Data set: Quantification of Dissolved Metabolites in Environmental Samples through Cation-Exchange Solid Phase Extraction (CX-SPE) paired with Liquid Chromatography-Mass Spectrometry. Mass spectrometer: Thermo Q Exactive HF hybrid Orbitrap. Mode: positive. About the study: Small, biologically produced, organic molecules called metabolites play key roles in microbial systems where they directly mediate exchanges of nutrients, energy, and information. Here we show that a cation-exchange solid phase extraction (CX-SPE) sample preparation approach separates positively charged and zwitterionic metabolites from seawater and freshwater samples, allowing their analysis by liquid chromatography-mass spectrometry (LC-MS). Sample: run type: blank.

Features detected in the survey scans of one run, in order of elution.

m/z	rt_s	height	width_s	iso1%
251.991	893	3.6e4	22	-
107.061	893	3.5e4	15	-
168.069	893	3.3e4	15	-
722.864	893	2.8e4	8	-
482.965	893	2.8e4	9	-
727.819	893	2.7e4	12	-
126.078	893	2.6e4	83	-
179.010	893	2.3e4	16	-
97.051	893	2.2e4	15	-
218.975	893	2.0e4	16	-
106.066	893	1.9e4	21	-
393.291	893	1.7e4	16	-
105.045	894	5.7e4	12	-
602.914	894	3.8e4	11	-
397.398	894	1.7e4	94	-
190.108	894	1.7e4	58	-
108.045	894	1.5e4	28	-
194.085	894	9.0e4	19	19
372.926	894	5.5e4	12	-
158.913	894	5.1e4	28	-
367.971	894	3.3e4	12	-
343.296	894	2.9e4	33	-
216.079	894	2.5e4	8	-
70.041	894	1.9e4	16	-
717.907	894	1.9e4	9	-
384.221	894	1.8e4	24	-
597.959	894	1.8e4	7	-
536.165	894	1.5e4	75	-
340.865	895	6.7e4	25	-
497.831	895	5.2e4	15	-
622.736	895	5.2e4	17	-
349.118	895	4.7e4	11	-
235.951	895	3.5e4	14	-
292.014	895	3.0e4	19	-
120.056	895	2.8e4	19	-
227.175	895	2.5e4	145	-
464.993	895	1.9e4	19	-
700.713	895	1.8e4	13	-
259.929	895	1.8e4	12	-
303.914	895	1.7e4	12	-
229.199	895	1.7e4	61	-
180.102	895	1.7e4	105	-
355.030	895	1.6e4	24	-
335.910	895	1.6e4	18	-
108.081	895	1.5e4	35	-
158.081	895	1.5e4	55	-
213.094	896	3.5e4	15	-
518.761	896	3.4e4	17	-
737.730	896	2.4e4	14	-
260.001	896	2.3e4	23	-
455.859	896	1.8e4	16	-
84.081	896	1.5e4	24	-
252.138	897	5.4e4	16	-
148.112	897	1.8e4	163	-
617.781	898	6.0e4	14	-
460.815	898	5.2e4	19	-
580.764	898	2.5e4	20	-
504.782	898	2.5e4	16	-
180.109	898	2.4e4	301	-
732.774	898	2.3e4	14	-
591.403	898	2.1e4	25	-
492.324	898	1.9e4	90	-
336.326	898	1.8e4	157	-
149.060	898	1.6e4	222	-
489.950	898	1.5e4	7	-
502.787	899	1.1e5	18	-
264.884	899	7.2e4	21	-
742.686	899	2.9e4	15	-
713.874	899	1.7e4	19	-
93.034	899	1.5e4	35	-
473.976	900	1.1e5	27	11
524.769	900	5.7e4	11	-
593.925	900	4.6e4	21	-
384.832	900	4.2e4	19	-
144.934	900	3.8e4	33	-
644.718	900	2.5e4	13	-
396.925	900	2.0e4	11	-
313.996	900	1.9e4	358	-
133.064	900	1.7e4	104	-
356.022	900	1.6e4	20	-
404.819	901	1.1e5	13	-
322.826	901	3.0e4	22	-
406.815	901	1.7e4	9	-
426.801	902	4.3e4	12	-
300.844	902	3.8e4	17	-
495.958	902	2.0e4	27	-
420.793	902	2.0e4	29	-
217.107	902	1.6e4	160	-
166.916	903	4.7e4	35	-
276.976	903	2.9e4	11	-
448.783	903	2.1e4	11	-
286.866	903	2.0e4	17	-
308.848	904	1.6e4	22	-
412.816	905	2.1e4	30	-
346.844	906	4.2e4	30	-
180.894	907	8.1e4	58	-
262.872	907	2.3e4	64	-
239.923	911	1.5e4	45	-
220.887	913	3.7e4	78	-
360.868	913	2.5e4	45	-
326.851	913	1.5e4	72	-
105.045	914	4.8e4	18	-
376.008	914	4.7e4	52	-
222.879	914	3.4e4	51	-
102.034	914	1.6e4	29	-
542.819	916	1.6e4	32	-
238.889	916	1.6e4	52	-
405.200	917	5.3e4	65	-
289.971	917	2.5e4	17	-
342.900	917	1.5e4	221	-
142.098	918	1.5e4	200	-
198.124	921	1.8e4	114	-
250.051	922	5.4e4	85	-
294.952	926	4.5e4	389	-
126.078	926	2.3e4	117	-
141.102	927	1.5e4	57	-
296.045	928	1.7e4	9	-
193.095	930	2.6e4	93	-
520.837	933	1.5e4	136	-
156.991	934	8.7e4	4	-
158.986	934	3.5e4	5	-
140.118	934	2.2e4	71	-
86.072	934	1.5e4	19	-
105.045	935	5.1e4	42	-
164.107	937	1.5e4	248	-
112.062	938	6.2e4	17	-
96.056	938	4.8e4	25	-
97.051	938	2.5e4	19	-
134.097	938	1.6e4	14	-
84.081	938	1.5e4	20	-
120.056	939	3.2e4	17	-
108.045	939	1.6e4	30	-
144.081	939	1.6e4	22	-
245.079	940	2.3e4	86	-
70.041	940	1.8e4	25	-
213.094	941	1.8e4	7	-
412.390	941	1.7e4	143	-
212.075	942	4.6e4	13	-
141.114	942	1.5e4	221	-
85.051	943	1.8e4	30	-
214.984	946	2.8e4	65	-
139.988	947	5.7e4	88	-
194.997	948	2.2e4	53	-
180.982	948	1.7e4	87	-
208.934	950	3.7e4	62	-
115.964	950	2.3e4	84	-
210.930	950	1.8e4	74	-
142.004	950	1.7e4	116	-
230.916	951	3.7e4	69	-
193.002	952	5.0e4	74	-
141.983	952	2.3e4	70	-
178.986	953	3.9e4	68	-
164.971	954	1.9e4	61	-
165.991	954	1.5e4	72	-
222.950	955	1.8e4	52	-
186.953	957	2.2e4	65	-
209.013	957	2.1e4	66	-
370.963	957	1.5e4	19	-
207.018	958	4.8e4	77	-
200.968	964	1.9e4	76	-
105.045	966	4.7e4	5	-
166.975	968	3.9e4	387	-
224.881	975	2.1e4	18	-
162.907	976	2.8e4	21	-
442.859	976	2.4e4	205	-
264.846	976	1.8e4	19	-
184.889	978	4.2e4	22	-
89.060	981	1.6e4	91	-
97.051	982	1.8e4	30	-
276.962	982	1.6e4	67	-
254.980	983	1.8e4	37	-
108.045	983	1.6e4	35	-
105.045	984	4.2e4	7	-
212.074	985	3.9e4	18	-
155.087	987	6.1e4	391	-
250.025	992	3.0e4	31	-
232.998	992	1.6e4	62	-
202.180	993	2.2e4	301	-
126.970	994	3.3e4	60	-
474.894	999	1.6e4	140	-
400.888	1004	7.9e4	218	-
482.836	1004	1.6e4	51	-
105.045	1005	4.6e4	17	-
250.115	1008	1.8e4	12	-
103.956	1011	1.6e4	33	-
133.097	1012	4.6e4	50	-
371.197	1013	1.6e4	40	-
105.045	1017	3.9e4	15	-
366.874	1018	1.8e4	254	-
420.877	1020	2.0e4	156	-
266.915	1021	3.5e4	182	-
344.892	1021	3.4e4	226	-
352.260	1021	1.5e4	162	-
382.877	1022	3.7e4	208	-
404.859	1022	2.0e4	66	-
444.852	1026	1.6e4	241	-
244.933	1030	4.6e4	184	-
105.045	1031	4.0e4	9	-
322.910	1039	5.3e4	195	21
396.917	1039	3.4e4	175	-
